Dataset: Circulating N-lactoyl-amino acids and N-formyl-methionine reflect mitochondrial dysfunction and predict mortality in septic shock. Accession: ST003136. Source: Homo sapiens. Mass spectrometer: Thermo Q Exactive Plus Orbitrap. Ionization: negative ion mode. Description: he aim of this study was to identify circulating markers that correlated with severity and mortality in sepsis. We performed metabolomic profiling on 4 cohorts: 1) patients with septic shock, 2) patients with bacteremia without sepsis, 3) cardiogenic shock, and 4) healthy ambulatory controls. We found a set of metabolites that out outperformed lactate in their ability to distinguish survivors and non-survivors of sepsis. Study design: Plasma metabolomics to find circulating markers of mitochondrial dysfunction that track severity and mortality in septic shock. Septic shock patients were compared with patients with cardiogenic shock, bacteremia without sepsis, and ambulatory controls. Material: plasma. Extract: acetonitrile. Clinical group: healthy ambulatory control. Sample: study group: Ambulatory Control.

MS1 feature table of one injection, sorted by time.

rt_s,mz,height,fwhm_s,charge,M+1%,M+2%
440,425.081,1.7e5,12,1,14,10
440,447.063,4.2e4,13,-,-,-
440,360.990,3.0e4,64,-,-,-
442,204.971,1.6e5,68,-,-,-
442,368.976,5.6e4,64,-,-,-
442,215.033,4.4e4,89,-,-,-
442,196.984,4.4e4,74,-,-,-
442,141.013,4.1e4,46,-,-,-
442,302.147,3.6e4,8,-,-,-
444,328.985,1.3e5,66,-,-,-
444,221.053,3.7e4,65,-,-,-
444,426.961,3.6e4,64,-,-,-
445,181.010,5.7e5,75,-,-,-
445,182.032,3.4e5,116,-,-,-
445,246.981,2.9e5,69,1,7,-
445,286.974,1.0e5,65,-,-,-
445,410.988,6.7e4,64,-,-,-
445,302.948,5.5e4,66,-,-,-
445,450.980,2.9e4,62,-,-,-
447,274.141,5.5e4,11,-,-,-
447,427.019,3.2e4,58,-,-,-
449,278.987,2.9e4,71,-,-,-
451,665.215,3.6e4,7,-,-,-
452,118.970,2.9e4,68,-,-,-
455,116.929,5.8e5,35,-,-,-
456,201.136,1.6e5,12,1,9,-
459,91.030,1.6e5,7,-,-,-
459,262.955,1.1e5,68,-,-,-
459,180.952,3.6e4,55,-,-,-
460,167.021,1.6e5,118,-,-,-
460,143.991,3.8e4,56,-,-,-
461,352.946,3.8e4,66,-,-,-
463,260.976,1.6e5,52,-,-,-
463,223.020,1.6e5,73,-,-,-
463,263.013,1.5e5,68,1,8,-
463,345.016,9.9e4,66,-,-,-
463,387.027,5.1e4,64,-,-,-
463,182.989,4.8e4,69,-,-,-
463,182.013,3.1e4,68,-,-,-
463,101.981,2.9e4,55,-,-,-
467,139.026,4.8e4,111,-,-,-
468,116.929,6.5e5,13,-,-,-
468,91.030,1.7e5,13,-,-,-
468,146.966,1.3e5,76,-,-,-
468,305.023,1.2e5,68,-,-,-
468,364.961,9.9e4,53,-,-,-
468,344.959,6.1e4,68,-,-,-
469,446.965,4.6e4,42,-,-,-
469,492.991,2.8e4,60,-,-,-
471,282.958,1.9e5,50,-,-,-
471,298.932,7.7e4,42,-,-,-
471,200.987,5.1e4,65,-,-,-
471,200.955,4.8e4,51,-,-,-
471,313.931,4.3e4,41,-,-,-
472,183.016,5.6e4,127,-,-,-
472,380.935,4.7e4,51,-,-,-
478,269.124,4.9e4,8,-,-,-
480,187.120,2.5e5,11,1,9,-
481,213.086,1.2e5,10,-,-,-
481,419.114,8.9e4,11,-,-,-
481,397.048,4.0e4,10,-,-,-
481,441.096,3.3e4,9,-,-,-
481,457.070,2.9e4,9,-,-,-
482,178.060,7.8e4,14,-,-,-
482,173.179,3.0e4,12,-,-,-
482,235.079,2.9e4,11,-,-,-
483,195.086,3.3e5,15,1,8,-
483,277.090,1.9e5,16,1,11,-
483,305.048,1.9e5,24,-,-,-
483,337.111,1.8e5,17,1,13,-
483,375.067,9.1e4,20,-,-,-
483,359.093,6.7e4,12,-,-,-
483,171.075,5.4e4,22,-,-,-
483,146.065,3.3e4,30,-,-,-
483,311.146,3.2e4,15,-,-,-
483,131.077,3.1e4,10,-,-,-
483,285.155,2.9e4,7,-,-,-
485,369.198,5.0e5,11,1,14,-
485,271.082,1.7e5,17,-,-,-
485,174.102,1.3e5,13,-,-,-
485,327.177,1.2e5,9,-,-,-
485,156.078,1.2e5,15,-,-,-
485,451.201,1.1e5,12,1,18,-
485,521.328,9.5e4,9,1,23,-
485,258.082,9.2e4,12,-,-,-
485,231.063,7.1e4,16,-,-,-
485,467.175,6.0e4,11,-,-,-
485,489.157,5.8e4,10,-,-,-
485,385.172,4.7e4,10,-,-,-
485,533.204,4.5e4,9,-,-,-
485,216.060,3.9e4,15,-,-,-
485,299.074,3.2e4,16,-,-,-
486,347.216,1.9e5,10,1,14,-
486,104.036,8.1e4,98,-,-,-
486,294.179,4.2e4,39,-,-,-
486,391.041,3.8e4,18,-,-,-
486,353.085,3.6e4,15,-,-,-
486,487.178,3.4e4,15,-,-,-
486,445.193,3.3e4,10,-,-,-
486,347.070,2.9e4,12,-,-,-
